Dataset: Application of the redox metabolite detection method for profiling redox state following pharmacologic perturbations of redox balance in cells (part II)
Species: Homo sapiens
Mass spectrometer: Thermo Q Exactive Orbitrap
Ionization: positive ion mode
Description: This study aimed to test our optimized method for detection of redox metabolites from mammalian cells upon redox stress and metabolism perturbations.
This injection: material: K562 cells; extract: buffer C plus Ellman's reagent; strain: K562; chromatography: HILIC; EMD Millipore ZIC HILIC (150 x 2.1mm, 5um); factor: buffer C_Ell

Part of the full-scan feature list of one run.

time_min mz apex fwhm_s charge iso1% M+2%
19.67 360.813 1.7e5 24 - - -
19.67 277.094 1.7e5 37 - - -
19.67 536.682 1.6e5 33 - - -
19.67 660.681 1.5e5 33 - - -
19.67 232.040 1.4e5 41 - - -
19.67 492.691 1.4e5 35 - - -
19.67 698.636 1.3e5 33 - - -
19.67 574.637 1.3e5 33 - - -
19.67 400.767 1.3e5 26 - - -
19.67 622.725 1.3e5 35 - - -
19.67 760.636 1.1e5 20 - - -
19.67 172.919 9.8e4 48 - - -
19.67 562.723 9.7e4 20 - - -
19.67 254.864 9.0e4 41 - - -
19.67 662.680 8.0e4 33 - - -
19.67 212.852 7.0e4 46 - - -
19.67 674.591 6.7e4 31 - - -
19.67 638.636 6.5e4 24 - - -
19.67 774.546 6.3e4 28 - - -
19.67 174.896 5.6e4 46 - - -
19.67 762.634 5.4e4 33 - - -
19.67 160.896 4.6e4 15 - - -
19.70 176.867 2.3e5 13 - - -
19.70 356.777 2.2e5 26 - - -
19.70 260.857 2.1e5 24 - - -
19.70 198.923 1.9e5 33 - - -
19.70 598.681 1.5e5 33 - - -
19.70 438.723 1.2e5 33 - - -
19.70 636.637 1.1e5 33 - - -
19.70 176.865 9.0e4 15 - - -
19.70 538.680 8.3e4 35 - - -
19.70 500.723 8.3e4 28 - - -
19.70 898.548 6.6e4 28 - - -
19.70 700.636 6.2e4 33 - - -
19.70 738.591 6.1e4 31 - - -
19.70 362.811 5.9e4 17 - - -
19.70 302.809 5.7e4 17 - - -
19.70 180.877 5.4e4 15 - - -
19.70 322.857 5.0e4 13 - - -
19.70 707.621 4.6e4 26 - - -
19.70 317.788 4.5e4 15 - - -
19.74 96.928 9.8e5 20 - - -
19.74 234.839 6.1e5 17 - - -
19.74 138.919 3.6e5 26 - - -
19.74 338.831 2.4e5 20 - - -
19.74 454.697 1.7e5 20 - - -
19.74 678.653 1.6e5 22 - - -
19.74 752.566 1.2e5 22 - - -
19.74 250.843 9.6e4 41 - - -
19.74 736.593 9.1e4 33 - - -
19.74 538.744 9.1e4 17 - - -
19.74 754.564 8.3e4 22 - - -
19.74 576.635 7.8e4 35 - - -
19.74 140.917 7.0e4 26 - - -
19.74 299.816 6.2e4 15 - - -
19.74 236.837 6.1e4 17 - - -
19.74 198.899 5.9e4 37 - - -
19.74 618.653 5.2e4 13 - - -
19.74 690.564 5.1e4 20 - - -
19.74 692.563 5.0e4 15 - - -
19.74 757.600 4.9e4 11 - - -
19.74 280.827 4.8e4 15 - - -
19.74 699.635 4.7e4 15 - - -
19.77 376.787 1.0e6 20 1 4 34
19.77 414.743 8.3e5 20 - - -
19.77 332.161 5.9e5 33 1 21 7
19.77 180.871 4.6e5 20 - - -
19.77 476.743 4.6e5 22 - - -
19.77 372.751 4.2e5 20 - - -
19.77 243.980 4.0e5 31 - - -
19.77 514.699 3.9e5 22 - - -
19.77 576.699 3.7e5 22 - - -
19.77 278.829 3.7e5 22 - - -
19.77 452.699 3.6e5 20 - - -
19.77 416.741 3.5e5 20 - - -
19.77 638.699 2.9e5 22 - - -
19.77 676.654 2.9e5 20 - - -
19.77 176.868 2.6e5 17 - - -
19.77 552.655 2.5e5 22 1 21 63
19.77 614.654 2.4e5 22 - - -
19.77 578.697 2.0e5 22 - - -
19.77 318.783 1.9e5 17 - - -
19.77 516.697 1.7e5 22 - - -
19.77 640.697 1.6e5 22 - - -
19.77 590.610 1.5e5 22 - - -
19.77 714.610 1.5e5 22 1 32 74
19.77 776.610 1.4e5 24 - - -
19.77 508.665 1.4e5 20 - - -
19.77 438.787 1.3e5 17 - - -
19.77 652.610 1.3e5 22 - - -
19.77 592.609 1.1e5 22 - - -
19.77 854.520 7.4e4 24 - - -
19.77 374.749 6.9e4 17 - - -
19.77 340.829 6.8e4 20 - - -
19.77 440.785 6.3e4 20 - - -
19.77 680.654 6.2e4 26 - - -
19.77 876.568 6.1e4 20 - - -
19.77 176.938 5.9e4 15 - - -
19.77 916.522 5.7e4 22 - - -
19.77 380.783 5.6e4 17 - - -
19.77 738.653 5.5e4 20 - - -
19.77 780.609 5.4e4 20 - - -
19.77 796.587 5.3e4 13 - - -
19.77 178.865 5.0e4 15 - - -
19.77 288.006 4.9e4 26 - - -
19.77 954.475 4.8e4 15 - - -
19.77 718.609 4.6e4 24 - - -
19.77 94.926 4.6e4 15 - - -
19.77 421.173 4.5e4 31 - - -
19.77 480.739 4.4e4 15 - - -
19.81 478.741 1.8e5 22 - - -
19.81 616.652 1.3e5 24 - - -
19.81 194.877 1.1e5 48 - - -
19.81 852.522 9.2e4 22 - - -
19.81 494.689 9.2e4 33 - - -
19.81 778.609 9.1e4 17 - - -
19.81 800.591 7.9e4 33 - - -
19.81 418.739 7.6e4 17 - - -
19.81 336.810 7.5e4 39 - - -
19.81 179.876 6.7e4 20 - - -
19.81 646.654 6.4e4 15 - - -
19.81 176.812 5.6e4 13 - - -
19.81 738.623 5.5e4 15 - - -
19.81 807.579 5.5e4 15 - - -
19.81 792.520 5.5e4 13 - - -
19.81 878.566 5.2e4 15 - - -
19.81 818.566 4.9e4 22 - - -
19.81 637.667 4.7e4 17 - - -
19.81 545.667 4.7e4 17 - - -
19.85 119.085 1.6e5 100 - - -
19.85 814.567 1.3e5 24 1 33 89
19.85 798.593 1.2e5 31 - - -
19.85 654.609 9.6e4 22 - - -
19.85 615.655 8.3e4 20 - - -
19.85 510.663 7.0e4 22 - - -
19.85 533.677 6.8e4 20 - - -
19.85 914.524 5.6e4 22 - - -
19.85 790.521 5.2e4 20 - - -
19.85 580.697 5.1e4 17 - - -
19.85 746.610 5.0e4 15 - - -
19.85 515.699 5.0e4 13 - - -
19.85 677.654 4.7e4 13 - - -
19.85 726.598 4.5e4 11 - - -
19.88 836.547 7.4e4 31 - - -
19.88 534.677 6.3e4 22 - - -
19.88 222.108 6.2e4 24 - - -
19.88 688.644 5.5e4 22 - - -
19.88 838.545 5.5e4 31 - - -
19.88 765.587 5.4e4 20 - - -
19.88 606.668 5.2e4 9 - - -
19.88 918.521 4.9e4 20 - - -
19.88 706.622 4.6e4 11 - - -
19.88 857.555 4.4e4 13 - - -
19.92 900.547 5.8e4 28 - - -
19.96 757.598 4.8e4 9 - - -
20.07 682.661 4.5e4 9 - - -
20.07 658.615 4.4e4 15 - - -
20.10 250.807 5.9e4 37 - - -
20.10 520.707 5.7e4 20 - - -
20.10 422.749 5.4e4 20 - - -
20.10 782.617 5.3e4 20 - - -
20.10 582.707 4.6e4 18 - - -
20.14 420.751 1.5e5 18 - - -
20.14 482.751 7.2e4 18 - - -
20.14 542.690 6.5e4 20 - - -
20.14 332.788 6.2e4 37 - - -
20.14 340.804 6.1e4 20 - - -
20.14 544.752 5.7e4 15 - - -
20.14 478.714 5.7e4 18 - - -
20.14 454.726 4.5e4 13 - - -
20.18 338.805 2.3e5 20 - - -
20.18 382.795 1.1e5 20 - - -
20.18 284.837 9.5e4 22 - - -
20.18 320.836 5.4e4 22 - - -
20.18 372.780 4.6e4 18 - - -
20.21 282.839 4.5e5 22 - - -
20.21 460.744 6.7e4 15 - - -
20.21 234.833 5.5e4 18 - - -
20.21 356.806 4.9e4 24 - - -
20.21 710.076 4.8e4 11 - - -
20.21 438.752 4.4e4 22 - - -
20.21 466.777 4.3e4 13 - - -
20.25 200.894 2.6e5 22 - - -
20.25 322.831 2.0e5 20 - - -
20.25 234.869 1.0e5 24 - - -
20.25 404.777 9.9e4 18 - - -
20.25 316.814 7.0e4 20 - - -
20.25 212.912 6.0e4 24 - - -
20.25 366.821 5.5e4 15 - - -
20.28 388.803 8.9e4 20 - - -
20.28 238.890 8.4e4 22 - - -
20.28 196.878 8.2e4 22 - - -
20.28 268.863 6.1e4 13 - - -
20.28 444.770 5.0e4 18 - - -
20.28 274.826 4.8e4 18 - - -
20.32 306.857 1.2e5 24 - - -
20.32 304.862 5.5e4 20 - - -
20.36 266.865 2.7e5 24 - - -
20.36 300.840 7.8e4 22 - - -
20.36 340.832 5.7e4 26 - - -
